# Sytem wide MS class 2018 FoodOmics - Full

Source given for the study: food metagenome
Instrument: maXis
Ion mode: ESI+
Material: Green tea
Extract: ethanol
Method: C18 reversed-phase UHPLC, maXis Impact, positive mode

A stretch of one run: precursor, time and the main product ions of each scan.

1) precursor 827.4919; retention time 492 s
MZ = 147.0806 abundance = 8
MZ = 184.0728 abundance = 42
MZ = 217.1575 abundance = 7
MZ = 273.1846 abundance = 14
MZ = 313.2748 abundance = 10
MZ = 347.2213 abundance = 15
MZ = 519.2965 abundance = 11
MZ = 520.2968 abundance = 6
MZ = 549.2643 abundance = 6
MZ = 585.4565 abundance = 5
MZ = 641.4400 abundance = 4
MZ = 824.5265 abundance = 6
MZ = 825.4861 abundance = 8
MZ = 827.4894 abundance = 100

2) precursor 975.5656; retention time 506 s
MZ = 313.2774 abundance = 1
MZ = 353.2660 abundance = 2
MZ = 644.0032 abundance = 2
MZ = 681.3505 abundance = 4
MZ = 682.3493 abundance = 1
MZ = 697.3447 abundance = 1
MZ = 975.5655 abundance = 100

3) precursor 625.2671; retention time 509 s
MZ = 393.9702 abundance = 3
MZ = 413.9764 abundance = 2
MZ = 455.9872 abundance = 2
MZ = 475.9955 abundance = 2
MZ = 477.9891 abundance = 5
MZ = 538.2568 abundance = 3
MZ = 540.0050 abundance = 13
MZ = 541.0107 abundance = 2
MZ = 558.0175 abundance = 5
MZ = 565.2453 abundance = 3
MZ = 566.2505 abundance = 3
MZ = 622.0294 abundance = 100
MZ = 623.0326 abundance = 24
MZ = 625.2653 abundance = 7

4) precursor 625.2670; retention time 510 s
MZ = 331.9533 abundance = 3
MZ = 393.9719 abundance = 3
MZ = 413.9762 abundance = 3
MZ = 415.9718 abundance = 2
MZ = 455.9854 abundance = 3
MZ = 475.9943 abundance = 3
MZ = 477.9887 abundance = 6
MZ = 540.0062 abundance = 14
MZ = 558.0153 abundance = 6
MZ = 622.0290 abundance = 100
MZ = 623.0324 abundance = 22
MZ = 625.2664 abundance = 3

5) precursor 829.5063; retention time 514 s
MZ = 135.1165 abundance = 6
MZ = 184.0736 abundance = 75
MZ = 185.0778 abundance = 6
MZ = 275.2016 abundance = 10
MZ = 313.2722 abundance = 7
MZ = 341.2997 abundance = 6
MZ = 519.2907 abundance = 9
MZ = 573.4894 abundance = 56
MZ = 574.4885 abundance = 16
MZ = 651.4698 abundance = 8
MZ = 827.4824 abundance = 15
MZ = 827.5408 abundance = 13
MZ = 829.5054 abundance = 100

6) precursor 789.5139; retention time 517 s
MZ = 121.0994 abundance = 3
MZ = 147.1163 abundance = 3
MZ = 184.0729 abundance = 100
MZ = 185.0760 abundance = 6
MZ = 229.1424 abundance = 13
MZ = 275.1979 abundance = 4
MZ = 333.2451 abundance = 4
MZ = 335.2580 abundance = 23
MZ = 336.2574 abundance = 3
MZ = 347.2271 abundance = 3
MZ = 489.3567 abundance = 4
MZ = 609.4541 abundance = 8
MZ = 770.5400 abundance = 4
MZ = 776.5237 abundance = 10

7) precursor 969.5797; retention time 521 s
MZ = 184.0740 abundance = 3
MZ = 313.2744 abundance = 2
MZ = 659.3640 abundance = 2
MZ = 713.3422 abundance = 2
MZ = 829.5039 abundance = 2
MZ = 967.5822 abundance = 3
MZ = 969.5785 abundance = 100

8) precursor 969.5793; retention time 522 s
MZ = 495.3409 abundance = 4
MZ = 659.3506 abundance = 3
MZ = 713.3311 abundance = 3
MZ = 969.5760 abundance = 100

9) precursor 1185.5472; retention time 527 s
MZ = 184.0725 abundance = 3
MZ = 593.2761 abundance = 100
MZ = 594.2782 abundance = 40
MZ = 595.2833 abundance = 10
MZ = 802.5464 abundance = 2

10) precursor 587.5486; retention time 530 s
MZ = 533.2546 abundance = 5
MZ = 587.5502 abundance = 100

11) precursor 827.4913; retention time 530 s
MZ = 184.0718 abundance = 26
MZ = 313.2733 abundance = 8
MZ = 519.2957 abundance = 15
MZ = 549.2653 abundance = 12
MZ = 550.2701 abundance = 6
MZ = 573.4907 abundance = 18
MZ = 825.4659 abundance = 5
MZ = 825.5414 abundance = 6
MZ = 827.4926 abundance = 100

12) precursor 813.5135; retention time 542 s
MZ = 184.0723 abundance = 11
MZ = 185.0748 abundance = 1
MZ = 335.2610 abundance = 1
MZ = 519.2925 abundance = 8
MZ = 520.2996 abundance = 3
MZ = 535.2860 abundance = 4
MZ = 536.2875 abundance = 2
MZ = 591.4992 abundance = 1
MZ = 633.4413 abundance = 1
MZ = 635.4811 abundance = 1
MZ = 759.4604 abundance = 1
MZ = 760.4578 abundance = 1
MZ = 766.4960 abundance = 1
MZ = 813.5132 abundance = 100

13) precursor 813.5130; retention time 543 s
MZ = 184.0724 abundance = 5
MZ = 317.2103 abundance = 1
MZ = 335.2566 abundance = 1
MZ = 497.3187 abundance = 1
MZ = 519.2934 abundance = 12
MZ = 520.2972 abundance = 4
MZ = 521.2977 abundance = 1
MZ = 535.2883 abundance = 5
MZ = 536.2885 abundance = 2
MZ = 591.4957 abundance = 1
MZ = 635.4623 abundance = 1
MZ = 813.5138 abundance = 100

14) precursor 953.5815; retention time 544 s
MZ = 697.3521 abundance = 3
MZ = 813.5131 abundance = 10
MZ = 814.5192 abundance = 8
MZ = 893.4744 abundance = 2
MZ = 953.5798 abundance = 100

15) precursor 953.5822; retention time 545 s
MZ = 657.2821 abundance = 1
MZ = 659.3630 abundance = 3
MZ = 660.3654 abundance = 1
MZ = 697.3392 abundance = 4
MZ = 698.3480 abundance = 1
MZ = 791.5353 abundance = 1
MZ = 813.5128 abundance = 2
MZ = 814.5249 abundance = 2
MZ = 953.5823 abundance = 100

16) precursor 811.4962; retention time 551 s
MZ = 184.0723 abundance = 14
MZ = 259.2048 abundance = 3
MZ = 313.2748 abundance = 2
MZ = 315.1923 abundance = 5
MZ = 519.2905 abundance = 10
MZ = 520.2987 abundance = 3
MZ = 533.2714 abundance = 7
MZ = 534.2682 abundance = 2
MZ = 629.4749 abundance = 6
MZ = 630.4728 abundance = 2
MZ = 753.4681 abundance = 5
MZ = 754.4768 abundance = 2
MZ = 808.5336 abundance = 3
MZ = 811.4992 abundance = 100

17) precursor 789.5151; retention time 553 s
MZ = 149.0960 abundance = 3
MZ = 184.0728 abundance = 100
MZ = 185.0750 abundance = 3
MZ = 219.1749 abundance = 15
MZ = 220.1795 abundance = 2
MZ = 275.2002 abundance = 9
MZ = 335.2588 abundance = 20
MZ = 336.2578 abundance = 3
MZ = 349.2395 abundance = 4
MZ = 609.4506 abundance = 13
MZ = 610.4562 abundance = 8

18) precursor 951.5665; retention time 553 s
MZ = 695.3193 abundance = 4
MZ = 951.5677 abundance = 100

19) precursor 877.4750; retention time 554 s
MZ = 583.2504 abundance = 7
MZ = 584.2624 abundance = 3
MZ = 621.2362 abundance = 3
MZ = 622.2344 abundance = 2
MZ = 811.4998 abundance = 2
MZ = 812.5085 abundance = 2
MZ = 877.4750 abundance = 100

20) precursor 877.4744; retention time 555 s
MZ = 286.9916 abundance = 3
MZ = 583.2488 abundance = 11
MZ = 621.2287 abundance = 7
MZ = 811.4939 abundance = 4
MZ = 877.4723 abundance = 100

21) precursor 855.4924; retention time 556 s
MZ = 283.0182 abundance = 33
MZ = 353.2674 abundance = 15
MZ = 373.2403 abundance = 7
MZ = 579.2859 abundance = 12
MZ = 600.2593 abundance = 5
MZ = 611.4674 abundance = 100
MZ = 612.4669 abundance = 40
MZ = 614.4600 abundance = 7
MZ = 628.4667 abundance = 7
MZ = 837.4771 abundance = 28
MZ = 838.4890 abundance = 9
MZ = 839.4919 abundance = 11
MZ = 855.4993 abundance = 7

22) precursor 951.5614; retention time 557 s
MZ = 820.5416 abundance = 5
MZ = 951.5629 abundance = 100

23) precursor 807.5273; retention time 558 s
MZ = 86.0959 abundance = 5
MZ = 146.9808 abundance = 6
MZ = 184.0723 abundance = 20
MZ = 497.3083 abundance = 8
MZ = 551.2816 abundance = 5
MZ = 804.5474 abundance = 10
MZ = 807.5231 abundance = 100

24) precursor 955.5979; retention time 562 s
MZ = 659.3649 abundance = 4
MZ = 699.3638 abundance = 4
MZ = 952.5671 abundance = 4
MZ = 955.5984 abundance = 100

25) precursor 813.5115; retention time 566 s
MZ = 184.0740 abundance = 48
MZ = 519.2911 abundance = 9
MZ = 535.2822 abundance = 11
MZ = 536.2937 abundance = 4
MZ = 591.4944 abundance = 8
MZ = 627.4635 abundance = 8
MZ = 635.4861 abundance = 4
MZ = 751.4550 abundance = 5
MZ = 752.4581 abundance = 4
MZ = 811.5583 abundance = 4
MZ = 813.5121 abundance = 100

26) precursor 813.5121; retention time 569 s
MZ = 184.0739 abundance = 42
MZ = 519.2941 abundance = 8
MZ = 535.2886 abundance = 7
MZ = 591.4986 abundance = 7
MZ = 751.4546 abundance = 5
MZ = 759.4542 abundance = 6
MZ = 809.5231 abundance = 4
MZ = 810.5343 abundance = 6
MZ = 811.5078 abundance = 4
MZ = 813.5120 abundance = 100

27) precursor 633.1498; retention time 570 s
MZ = 633.1508 abundance = 100

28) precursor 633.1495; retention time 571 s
MZ = 633.1489 abundance = 100

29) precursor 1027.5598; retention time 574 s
MZ = 681.3368 abundance = 4
MZ = 959.5679 abundance = 100
MZ = 960.5735 abundance = 47
MZ = 961.5817 abundance = 21
MZ = 962.5777 abundance = 5
MZ = 1025.7339 abundance = 3

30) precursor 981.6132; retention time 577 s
MZ = 687.3950 abundance = 2
MZ = 697.3451 abundance = 4
MZ = 979.6057 abundance = 3
MZ = 981.6125 abundance = 100

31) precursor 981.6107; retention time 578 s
MZ = 687.3907 abundance = 3
MZ = 697.3399 abundance = 4
MZ = 979.5906 abundance = 5
MZ = 981.6125 abundance = 100

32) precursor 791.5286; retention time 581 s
MZ = 184.0731 abundance = 20
MZ = 198.9742 abundance = 2
MZ = 497.3100 abundance = 9
MZ = 498.3097 abundance = 3
MZ = 535.2870 abundance = 11
MZ = 536.2927 abundance = 4
MZ = 537.3008 abundance = 2
MZ = 609.4548 abundance = 4
MZ = 610.4436 abundance = 2
MZ = 621.2984 abundance = 5
MZ = 622.3091 abundance = 2
MZ = 788.4464 abundance = 2
MZ = 789.4922 abundance = 3
MZ = 791.5264 abundance = 100

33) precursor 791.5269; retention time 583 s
MZ = 125.0002 abundance = 4
MZ = 184.0726 abundance = 32
MZ = 313.2758 abundance = 3
MZ = 497.3075 abundance = 5
MZ = 535.2932 abundance = 8
MZ = 536.2834 abundance = 3
MZ = 788.4572 abundance = 2
MZ = 788.5459 abundance = 3
MZ = 789.4617 abundance = 3
MZ = 789.5148 abundance = 3
MZ = 791.5291 abundance = 100

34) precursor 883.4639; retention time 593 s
MZ = 305.9796 abundance = 21
MZ = 547.2390 abundance = 11
MZ = 548.2429 abundance = 3
MZ = 579.2572 abundance = 4
MZ = 605.2382 abundance = 18
MZ = 606.2424 abundance = 12
MZ = 607.2548 abundance = 64
MZ = 608.2586 abundance = 23
MZ = 609.2682 abundance = 4
MZ = 738.5036 abundance = 3
MZ = 857.5770 abundance = 3
MZ = 880.4727 abundance = 7
MZ = 881.4833 abundance = 7
MZ = 883.4604 abundance = 100

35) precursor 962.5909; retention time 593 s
MZ = 347.0958 abundance = 1
MZ = 519.3015 abundance = 1
MZ = 681.3433 abundance = 7
MZ = 682.3438 abundance = 3
MZ = 683.3582 abundance = 6
MZ = 684.3655 abundance = 2
MZ = 736.5418 abundance = 2
MZ = 760.4915 abundance = 2
MZ = 799.5294 abundance = 1
MZ = 962.5891 abundance = 100

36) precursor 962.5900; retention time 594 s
MZ = 347.0945 abundance = 1
MZ = 681.3422 abundance = 12
MZ = 682.3454 abundance = 2
MZ = 683.3637 abundance = 6
MZ = 684.3672 abundance = 3
MZ = 736.5288 abundance = 4
MZ = 737.5364 abundance = 2
MZ = 760.4982 abundance = 2
MZ = 799.5449 abundance = 2
MZ = 800.5308 abundance = 1
MZ = 962.5913 abundance = 100

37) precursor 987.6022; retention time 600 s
MZ = 519.3029 abundance = 1
MZ = 681.3441 abundance = 5
MZ = 682.3364 abundance = 2
MZ = 709.3708 abundance = 2
MZ = 710.3794 abundance = 1
MZ = 760.4866 abundance = 1
MZ = 780.5539 abundance = 4
MZ = 781.5427 abundance = 1
MZ = 825.5502 abundance = 1
MZ = 984.6096 abundance = 1
MZ = 987.6024 abundance = 100

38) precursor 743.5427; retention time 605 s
MZ = 95.0869 abundance = 5
MZ = 262.2490 abundance = 5
MZ = 263.2350 abundance = 6
MZ = 306.2788 abundance = 23
MZ = 307.2795 abundance = 7
MZ = 308.2926 abundance = 7
MZ = 599.5014 abundance = 6
MZ = 601.5179 abundance = 100
MZ = 602.5231 abundance = 33
MZ = 603.5354 abundance = 26
MZ = 604.5413 abundance = 7
MZ = 740.5034 abundance = 6
MZ = 741.4929 abundance = 9
MZ = 741.9927 abundance = 5

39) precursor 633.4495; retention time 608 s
MZ = 211.0939 abundance = 24
MZ = 212.0986 abundance = 2
MZ = 445.3409 abundance = 8
MZ = 446.3480 abundance = 4
MZ = 463.3522 abundance = 2
MZ = 633.4500 abundance = 100

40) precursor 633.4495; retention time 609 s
MZ = 211.0938 abundance = 35
MZ = 445.3431 abundance = 8
MZ = 631.4766 abundance = 5
MZ = 633.4537 abundance = 100

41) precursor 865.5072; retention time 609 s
MZ = 299.0668 abundance = 2
MZ = 519.2950 abundance = 10
MZ = 520.2999 abundance = 3
MZ = 559.2853 abundance = 3
MZ = 745.4767 abundance = 3
MZ = 797.5171 abundance = 100
MZ = 798.5193 abundance = 55
MZ = 799.5226 abundance = 17
MZ = 800.5282 abundance = 2
MZ = 804.5551 abundance = 4
MZ = 819.4966 abundance = 2
MZ = 820.5107 abundance = 3
MZ = 863.5565 abundance = 2
MZ = 865.5139 abundance = 2

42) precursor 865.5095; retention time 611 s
MZ = 146.9835 abundance = 11
MZ = 184.0740 abundance = 7
MZ = 519.2889 abundance = 8
MZ = 520.2930 abundance = 6
MZ = 593.2777 abundance = 6
MZ = 621.4880 abundance = 7
MZ = 745.4751 abundance = 7
MZ = 797.5174 abundance = 100
MZ = 798.5241 abundance = 53
MZ = 799.5198 abundance = 11
MZ = 804.5532 abundance = 12
MZ = 865.5029 abundance = 5

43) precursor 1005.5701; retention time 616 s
MZ = 206.0574 abundance = 5
MZ = 778.5355 abundance = 11
MZ = 804.5477 abundance = 8
MZ = 805.5374 abundance = 5
MZ = 806.5638 abundance = 6
MZ = 937.5860 abundance = 100
MZ = 938.5907 abundance = 46
MZ = 939.5933 abundance = 15
MZ = 940.5840 abundance = 5

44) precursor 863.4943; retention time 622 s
MZ = 146.9808 abundance = 10
MZ = 375.2486 abundance = 5
MZ = 377.2709 abundance = 6
MZ = 603.2751 abundance = 8
MZ = 637.4818 abundance = 100
MZ = 638.4895 abundance = 32
MZ = 639.4851 abundance = 9
MZ = 741.4457 abundance = 6
MZ = 745.4770 abundance = 7
MZ = 804.5643 abundance = 14
MZ = 805.5609 abundance = 5
MZ = 863.5032 abundance = 16

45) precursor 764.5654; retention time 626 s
MZ = 164.0060 abundance = 2
MZ = 184.0728 abundance = 17
MZ = 185.0744 abundance = 5
MZ = 186.0779 abundance = 3
MZ = 195.0011 abundance = 5
MZ = 424.3733 abundance = 2
MZ = 457.2304 abundance = 4
MZ = 482.3113 abundance = 3
MZ = 718.4452 abundance = 2
MZ = 761.4852 abundance = 4
MZ = 761.5743 abundance = 3
MZ = 762.5751 abundance = 3
MZ = 764.5656 abundance = 100

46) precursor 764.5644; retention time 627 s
MZ = 184.0729 abundance = 3
MZ = 185.0746 abundance = 2
MZ = 195.0027 abundance = 2
MZ = 335.2608 abundance = 1
MZ = 457.2311 abundance = 1
MZ = 627.5230 abundance = 1
MZ = 761.5820 abundance = 1
MZ = 762.5435 abundance = 1
MZ = 764.5648 abundance = 100

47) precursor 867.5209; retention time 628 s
MZ = 146.9791 abundance = 11
MZ = 519.2952 abundance = 10
MZ = 521.3049 abundance = 8
MZ = 559.2849 abundance = 8
MZ = 621.4835 abundance = 5
MZ = 745.4783 abundance = 5
MZ = 799.5355 abundance = 100
MZ = 800.5394 abundance = 90
MZ = 801.5405 abundance = 21
MZ = 802.5466 abundance = 6
MZ = 804.5498 abundance = 11
MZ = 865.4918 abundance = 6

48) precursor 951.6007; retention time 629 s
MZ = 184.0721 abundance = 5
MZ = 597.4737 abundance = 2
MZ = 673.3818 abundance = 3
MZ = 681.3408 abundance = 5
MZ = 682.3571 abundance = 2
MZ = 721.4791 abundance = 3
MZ = 780.5516 abundance = 4
MZ = 781.5475 abundance = 2
MZ = 951.6001 abundance = 100

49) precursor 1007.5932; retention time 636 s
MZ = 683.3578 abundance = 3
MZ = 837.5010 abundance = 3
MZ = 939.6048 abundance = 100
MZ = 940.6058 abundance = 53
MZ = 941.6090 abundance = 18
MZ = 942.6343 abundance = 4

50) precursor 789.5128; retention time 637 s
MZ = 184.0741 abundance = 31
MZ = 185.0728 abundance = 3
MZ = 226.9449 abundance = 3
MZ = 509.3060 abundance = 2
MZ = 511.2873 abundance = 10
MZ = 512.3015 abundance = 2
MZ = 519.2946 abundance = 6
MZ = 533.2709 abundance = 9
MZ = 534.2737 abundance = 8
MZ = 613.4782 abundance = 3
MZ = 614.4844 abundance = 3
MZ = 787.4656 abundance = 2
MZ = 787.5356 abundance = 34
MZ = 789.5125 abundance = 100

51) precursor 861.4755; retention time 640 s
MZ = 283.0188 abundance = 9
MZ = 284.0216 abundance = 5
MZ = 583.2593 abundance = 8
MZ = 605.2346 abundance = 7
MZ = 606.2343 abundance = 5
MZ = 633.5128 abundance = 4
MZ = 857.5710 abundance = 17
MZ = 858.0676 abundance = 29
MZ = 858.5751 abundance = 33
MZ = 859.0797 abundance = 17
MZ = 859.5200 abundance = 4
MZ = 859.5735 abundance = 14
MZ = 861.4740 abundance = 100

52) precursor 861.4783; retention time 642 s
MZ = 283.0185 abundance = 7
MZ = 583.2512 abundance = 9
MZ = 584.2508 abundance = 4
MZ = 605.2453 abundance = 11
MZ = 857.5782 abundance = 13
MZ = 858.0733 abundance = 14
MZ = 858.5741 abundance = 26
MZ = 859.0855 abundance = 17
MZ = 859.5845 abundance = 13
MZ = 861.4755 abundance = 100

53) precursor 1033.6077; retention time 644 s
MZ = 681.3538 abundance = 2
MZ = 861.4810 abundance = 4
MZ = 862.4810 abundance = 4
MZ = 863.4886 abundance = 2
MZ = 864.4837 abundance = 2
MZ = 965.6178 abundance = 100
MZ = 966.6222 abundance = 55
MZ = 967.6234 abundance = 16
MZ = 968.6184 abundance = 5

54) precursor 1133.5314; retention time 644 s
MZ = 965.6168 abundance = 100
MZ = 966.6198 abundance = 54
MZ = 967.6189 abundance = 15
MZ = 968.6522 abundance = 5

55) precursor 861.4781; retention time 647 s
MZ = 583.2549 abundance = 7
MZ = 584.2606 abundance = 3
MZ = 605.2374 abundance = 8
MZ = 606.2450 abundance = 1
MZ = 775.5335 abundance = 3
MZ = 776.5441 abundance = 2
MZ = 801.5507 abundance = 9
MZ = 802.5549 abundance = 3
MZ = 803.5504 abundance = 1
MZ = 857.5839 abundance = 2
MZ = 858.5770 abundance = 3
MZ = 859.1100 abundance = 1
MZ = 859.5890 abundance = 2
MZ = 861.4772 abundance = 100

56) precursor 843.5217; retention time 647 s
MZ = 353.2685 abundance = 4
MZ = 375.2498 abundance = 4
MZ = 497.3089 abundance = 3
MZ = 519.2941 abundance = 5
MZ = 613.4807 abundance = 32
MZ = 614.4839 abundance = 38
MZ = 615.4895 abundance = 10
MZ = 660.5887 abundance = 4
MZ = 775.5333 abundance = 100
MZ = 776.5391 abundance = 53
MZ = 777.5353 abundance = 12
MZ = 778.5413 abundance = 5
MZ = 840.4969 abundance = 11
MZ = 841.4964 abundance = 6

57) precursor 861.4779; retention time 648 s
MZ = 270.9848 abundance = 2
MZ = 583.2540 abundance = 7
MZ = 584.2565 abundance = 2
MZ = 605.2368 abundance = 8
MZ = 606.2438 abundance = 3
MZ = 775.5382 abundance = 1
MZ = 801.5482 abundance = 10
MZ = 802.5477 abundance = 4
MZ = 804.5552 abundance = 1
MZ = 858.0761 abundance = 1
MZ = 858.5850 abundance = 1
MZ = 859.0748 abundance = 2
MZ = 859.5347 abundance = 1
MZ = 861.4766 abundance = 100

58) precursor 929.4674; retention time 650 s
MZ = 801.5419 abundance = 8
MZ = 861.4778 abundance = 100
MZ = 862.4858 abundance = 62
MZ = 862.6425 abundance = 6
MZ = 863.4847 abundance = 18
MZ = 864.4861 abundance = 6
MZ = 929.4698 abundance = 5

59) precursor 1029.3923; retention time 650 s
MZ = 861.4766 abundance = 100
MZ = 862.4834 abundance = 51
MZ = 862.6375 abundance = 4
MZ = 863.4836 abundance = 16
MZ = 863.6383 abundance = 4

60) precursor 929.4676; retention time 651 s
MZ = 583.2284 abundance = 3
MZ = 583.2574 abundance = 4
MZ = 804.5414 abundance = 3
MZ = 861.4757 abundance = 100
MZ = 862.4783 abundance = 59
MZ = 862.6387 abundance = 8
MZ = 863.4767 abundance = 25
MZ = 863.6426 abundance = 5
MZ = 864.4880 abundance = 6
MZ = 929.4610 abundance = 5
